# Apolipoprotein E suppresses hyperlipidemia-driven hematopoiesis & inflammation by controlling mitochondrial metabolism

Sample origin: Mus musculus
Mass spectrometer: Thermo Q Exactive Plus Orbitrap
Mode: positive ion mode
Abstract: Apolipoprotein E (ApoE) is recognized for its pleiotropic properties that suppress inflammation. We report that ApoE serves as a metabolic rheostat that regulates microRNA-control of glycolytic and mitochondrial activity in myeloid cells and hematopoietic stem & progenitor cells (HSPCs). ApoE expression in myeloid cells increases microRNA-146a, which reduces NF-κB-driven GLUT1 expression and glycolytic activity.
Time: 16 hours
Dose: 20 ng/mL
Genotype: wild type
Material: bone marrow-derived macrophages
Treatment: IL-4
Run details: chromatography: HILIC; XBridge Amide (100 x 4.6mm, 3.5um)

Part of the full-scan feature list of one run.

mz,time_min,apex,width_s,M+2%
714.1959,5.78,9.7e4,9,-
704.9961,5.78,9.5e4,17,-
725.0764,5.78,9.4e4,12,-
661.5302,5.78,9.3e4,14,-
741.7093,5.78,9.1e4,7,-
686.3067,5.78,7.6e4,8,-
685.6525,5.81,3.6e5,10,-
685.5419,5.81,3.3e5,9,-
675.7565,5.81,3.1e5,10,-
646.5194,5.81,3.1e5,7,-
675.8690,5.81,3.0e5,12,-
665.9749,5.81,3.0e5,9,-
656.3011,5.81,2.9e5,8,-
690.5435,5.81,2.9e5,10,-
695.4361,5.81,2.8e5,10,-
661.0828,5.81,2.7e5,10,-
690.4330,5.81,2.6e5,10,-
680.6498,5.81,2.6e5,9,-
700.2152,5.81,2.6e5,10,-
645.5073,5.81,2.6e5,14,-
640.8042,5.81,2.5e5,7,-
641.0052,5.81,2.5e5,12,-
646.4078,5.81,2.5e5,10,-
670.9776,5.81,2.5e5,12,-
640.9049,5.81,2.5e5,8,-
714.8915,5.81,2.3e5,8,-
685.4293,5.81,2.3e5,9,-
641.7388,5.81,2.3e5,9,-
656.0792,5.81,2.2e5,7,-
636.5029,5.81,2.2e5,14,-
665.8637,5.81,2.2e5,7,-
670.8670,5.81,2.2e5,12,-
651.3000,5.81,2.1e5,12,-
660.9716,5.81,2.1e5,9,-
710.1113,5.81,2.0e5,12,-
705.1074,5.81,2.0e5,8,-
715.1129,5.81,2.0e5,9,-
656.1912,5.81,2.0e5,10,-
695.2119,5.81,2.0e5,9,-
670.7557,5.81,1.8e5,9,-
641.6280,5.81,1.7e5,10,-
715.0034,5.81,1.7e5,12,-
690.3211,5.81,1.7e5,7,-
646.2963,5.81,1.6e5,7,-
631.8437,5.81,1.6e5,8,-
709.9985,5.81,1.6e5,12,-
685.9871,5.81,1.4e5,10,-
747.0885,5.81,1.3e5,7,-
729.7893,5.81,1.3e5,14,-
690.8772,5.81,1.3e5,14,-
641.8506,5.81,1.2e5,8,-
705.5529,5.81,1.1e5,9,-
671.3116,5.81,1.1e5,12,-
627.7959,5.81,1.1e5,7,-
650.1110,5.81,1.0e5,7,-
656.6370,5.81,9.9e4,14,-
729.5649,5.81,9.8e4,12,-
678.4172,5.81,9.3e4,12,-
636.9015,5.81,7.8e4,14,-
626.7286,5.81,7.4e4,8,-
649.7101,5.84,3.1e5,14,-
654.2124,5.84,3.0e5,12,-
649.6098,5.84,2.7e5,10,-
667.3202,5.84,2.5e5,12,-
662.9183,5.84,2.5e5,8,-
654.1122,5.84,2.5e5,8,-
636.4026,5.84,2.5e5,10,-
645.2074,5.84,2.5e5,10,-
645.3074,5.84,2.4e5,10,-
662.8181,5.84,2.4e5,8,-
649.9101,5.84,2.3e5,12,-
667.4212,5.84,2.3e5,10,-
654.3129,5.84,2.2e5,8,-
705.2184,5.84,2.2e5,10,-
667.2203,5.84,2.1e5,14,-
658.4151,5.84,2.1e5,8,-
700.3274,5.84,2.1e5,10,-
695.3234,5.84,2.0e5,10,-
663.1187,5.84,1.9e5,10,-
680.7260,5.84,1.8e5,7,-
650.0107,5.84,1.7e5,8,-
702.5396,5.84,1.6e5,7,-
693.8333,5.84,1.6e5,7,-
684.9294,5.84,1.5e5,10,-
645.1064,5.84,1.5e5,10,-
719.8930,5.84,1.4e5,12,-
627.6961,5.84,1.2e5,9,-
631.9988,5.84,1.2e5,8,-
666.4193,5.84,1.2e5,9,-
693.6323,5.84,1.1e5,7,-
662.7170,5.84,1.1e5,7,-
640.7031,5.84,1.1e5,10,-
689.4329,5.84,1.1e5,15,-
667.1199,5.84,8.1e4,8,-
627.4963,5.84,7.3e4,7,-
671.8233,5.87,3.5e5,8,-
658.5156,5.87,3.4e5,10,-
676.1232,5.87,2.9e5,8,-
658.6163,5.87,2.9e5,10,-
658.7157,5.87,2.8e5,8,-
